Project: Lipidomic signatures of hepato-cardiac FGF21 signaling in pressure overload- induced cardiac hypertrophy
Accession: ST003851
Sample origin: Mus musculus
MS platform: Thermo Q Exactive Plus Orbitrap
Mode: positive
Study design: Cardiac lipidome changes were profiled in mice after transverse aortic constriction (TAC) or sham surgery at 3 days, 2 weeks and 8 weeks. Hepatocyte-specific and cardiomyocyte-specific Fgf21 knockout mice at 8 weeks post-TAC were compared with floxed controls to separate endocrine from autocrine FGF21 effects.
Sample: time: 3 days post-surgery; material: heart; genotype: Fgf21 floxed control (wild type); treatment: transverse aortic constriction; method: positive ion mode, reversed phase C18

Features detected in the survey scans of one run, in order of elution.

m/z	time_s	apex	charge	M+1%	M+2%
844.4405	338	1.0e5	-	-	-
432.2793	338	9.4e4	-	-	-
896.6147	338	8.9e4	-	-	-
828.5320	338	7.8e4	-	-	-
836.5412	338	6.7e4	-	-	-
284.3303	338	6.2e4	-	-	-
875.6255	338	6.8e5	1	57	-
889.6408	338	3.2e5	-	-	-
826.4767	338	1.8e5	1	52	-
163.0749	338	1.8e5	-	-	-
846.5738	338	1.2e5	1	45	-
758.5123	338	1.1e5	-	-	-
1201.7524	338	6.7e4	-	-	-
647.5025	340	8.3e5	1	46	-
692.5216	340	4.3e5	1	38	-
625.5184	340	3.2e5	1	43	-
766.5382	340	2.6e5	1	63	-
902.5729	340	1.7e5	1	61	-
647.4777	340	1.3e5	-	-	-
885.5460	340	9.8e4	-	-	-
914.6369	340	9.2e4	-	-	-
165.0906	340	8.6e4	-	-	-
814.5554	340	8.4e4	-	-	-
327.0072	340	7.7e4	-	-	-
846.4392	340	7.3e4	-	-	-
990.7319	340	7.0e4	-	-	-
556.4411	340	6.5e4	-	-	-
402.2476	340	6.2e4	-	-	-
649.5189	340	3.2e5	1	48	-
769.5566	340	2.4e5	1	30	-
848.5419	340	1.3e5	1	58	-
179.1062	340	8.4e4	-	-	-
297.2415	340	8.1e4	-	-	-
355.2829	340	7.4e4	-	-	-
500.3701	340	7.1e4	-	-	-
184.0729	341	1.0e6	1	6	-
864.6206	341	1.0e6	1	51	15
865.5685	341	3.5e5	1	59	25
404.4087	341	1.5e5	-	-	-
694.4584	341	1.3e5	-	-	-
798.5637	341	1.1e5	-	-	-
183.1012	341	9.1e4	-	-	-
227.1271	341	6.4e4	-	-	-
783.5630	342	7.2e5	-	-	-
746.5115	342	3.2e5	-	-	-
844.5233	342	2.3e5	1	51	-
864.6007	343	1.4e5	1	43	39
784.5849	343	1.3e5	1	51	-
949.6623	343	1.1e5	1	66	-
893.6001	343	8.9e4	1	85	-
425.4899	343	8.0e4	-	-	-
939.6775	343	6.7e4	-	-	-
738.5064	344	1.3e6	1	45	10
510.3695	344	6.2e5	3	109	-
765.0517	344	4.3e5	1	51	-
821.5867	344	2.8e5	-	-	-
935.6461	344	1.5e5	1	72	-
383.0285	344	1.4e5	2	42	-
383.2792	344	1.3e5	-	-	-
794.5089	344	1.2e5	-	-	-
805.5399	344	1.1e5	-	-	-
766.5731	344	1.1e5	1	51	-
222.1483	344	1.0e5	-	-	-
907.6172	344	9.7e4	1	62	-
778.5367	345	8.4e5	1	44	-
814.6048	345	4.6e5	1	53	16
802.5359	345	4.2e5	1	50	-
838.6051	345	3.4e5	1	50	15
715.5740	345	1.4e5	1	52	-
850.2485	345	1.3e5	1	67	51
909.4922	345	7.1e4	-	-	-
800.5910	345	6.7e4	-	-	-
193.1219	346	7.1e4	-	-	-
234.0966	346	6.8e4	-	-	-
330.2630	346	6.4e4	-	-	-
732.4960	346	6.2e4	-	-	-
719.5696	347	1.4e6	1	42	10
762.5068	347	9.9e5	1	46	-
171.1851	347	6.5e5	-	-	-
688.4901	347	1.5e5	1	35	-
227.2111	347	6.6e4	-	-	-
747.5172	348	1.1e6	1	41	12
890.6373	348	3.5e5	1	61	14
834.6198	348	2.1e5	1	61	-
734.5780	348	1.9e5	-	-	-
824.5778	348	1.2e5	1	53	-
337.2726	348	8.2e4	-	-	-
741.5510	348	8.1e4	-	-	-
772.5270	348	7.1e4	-	-	-
769.4987	349	6.7e5	1	40	10
854.5658	349	5.3e5	1	54	-
848.6360	349	2.8e5	1	45	-
877.6247	349	1.3e5	-	-	-
810.5994	349	1.1e5	1	63	-
742.4785	349	1.0e5	-	-	-
302.1953	349	7.3e4	-	-	-
738.5426	350	2.1e5	1	42	-
852.6367	350	9.0e4	-	-	-
791.4808	350	8.8e4	-	-	-
473.2640	350	7.9e4	-	-	-
517.9019	351	9.9e5	2	75	-
1034.7963	351	4.5e5	1	69	22
840.5497	351	3.1e5	1	53	-
345.6031	351	1.2e5	3	60	-
846.5988	352	3.6e5	1	54	-
195.1223	352	1.5e5	-	-	-
562.5188	352	7.0e4	-	-	-
613.5185	353	3.2e5	1	46	-
890.5747	353	1.9e5	1	60	26
866.5896	353	1.0e5	1	62	-
718.5377	354	3.9e5	1	41	-
627.5339	354	1.6e5	1	39	-
904.5901	354	9.9e4	1	49	-
468.3885	354	9.3e4	-	-	-
298.1851	354	6.3e4	-	-	-
525.0450	354	1.1e6	3	95	-
787.0630	354	8.3e5	2	94	-
836.5557	354	2.6e5	1	55	-
872.6265	354	1.5e5	-	-	-
873.5450	354	1.2e5	1	46	-
772.4887	354	9.1e4	-	-	-
852.6102	354	6.7e4	-	-	-
172.1521	354	6.5e4	-	-	-
394.0352	355	2.3e5	2	53	-
781.5410	355	2.1e5	-	-	-
760.5642	355	1.6e5	-	-	-
802.0426	355	7.3e4	-	-	-
184.0729	356	8.7e5	-	-	-
790.5565	356	2.7e5	1	54	-
394.2861	356	1.9e5	-	-	-
760.5845	356	1.6e5	1	53	-
915.6777	356	1.2e5	-	-	-
1202.3093	356	8.7e4	2	110	-
884.4938	356	7.5e4	-	-	-
885.4917	357	1.7e5	1	52	-
195.1222	357	1.5e5	-	-	-
721.5714	357	1.4e5	-	-	-
810.5247	357	1.1e5	2	80	-
195.7659	357	8.4e4	-	-	-
873.6296	357	7.5e4	-	-	-
866.5208	357	7.4e4	-	-	-
1004.7590	357	7.2e4	-	-	-
1195.3282	357	6.7e4	2	142	-
1232.2887	357	6.7e4	-	-	-
826.6057	358	3.0e5	1	51	15
805.0503	358	1.6e5	-	-	-
838.5358	358	8.7e4	-	-	-
761.5680	358	7.2e4	-	-	-
416.3724	358	6.6e4	-	-	-
899.6459	358	6.1e4	-	-	-
714.5064	359	5.0e5	1	47	12
820.5236	359	4.4e5	1	50	-
851.6333	359	4.0e5	1	58	20
426.3201	359	2.6e5	2	58	-
742.5744	359	1.5e5	1	54	-
872.5378	359	1.4e5	-	-	-
916.6823	359	6.8e4	-	-	-
162.1273	359	6.4e4	-	-	-
889.5278	360	2.0e5	1	48	-
554.4769	360	1.1e5	-	-	-
768.4956	360	8.7e4	-	-	-
862.5079	360	7.7e4	1	63	-
1024.6760	360	7.3e4	-	-	-
845.5861	361	1.1e5	-	-	-
765.6355	362	8.7e4	-	-	-
660.4885	362	8.2e4	-	-	-
316.2109	362	6.2e4	-	-	-
164.1430	363	4.4e5	-	-	-
836.5190	363	1.5e5	1	50	-
383.3201	363	6.6e4	-	-	-
788.5573	364	8.2e5	1	50	-
376.2941	364	8.1e5	2	43	-
786.5035	364	6.0e5	1	46	-
195.1223	364	1.5e5	-	-	-
623.5027	364	8.1e4	-	-	-
808.4853	364	8.1e4	-	-	-
198.1484	364	7.7e4	-	-	-
614.4829	364	7.1e4	-	-	-
186.0577	365	6.5e5	-	-	-
760.4895	365	1.2e5	1	57	-
589.5182	365	1.2e5	1	43	-
374.2527	366	9.9e4	-	-	-
353.2915	367	3.8e5	2	42	-
225.2086	367	1.0e5	-	-	-
376.2319	367	9.5e4	-	-	-
176.1277	367	9.0e4	-	-	-
320.2058	367	9.0e4	-	-	-
376.2684	367	7.8e4	-	-	-
430.3881	367	7.3e4	-	-	-
187.0610	368	6.4e4	-	-	-
798.5034	369	1.8e5	1	43	-
346.2214	369	1.2e5	-	-	-
362.2526	369	9.7e4	-	-	-
208.1327	369	9.3e4	-	-	-
390.2839	369	7.2e4	-	-	-
812.5192	370	3.8e5	1	58	-
390.2475	370	8.1e4	-	-	-
462.3052	370	8.0e4	-	-	-
874.6421	370	7.6e4	-	-	-
422.2739	370	7.3e4	-	-	-
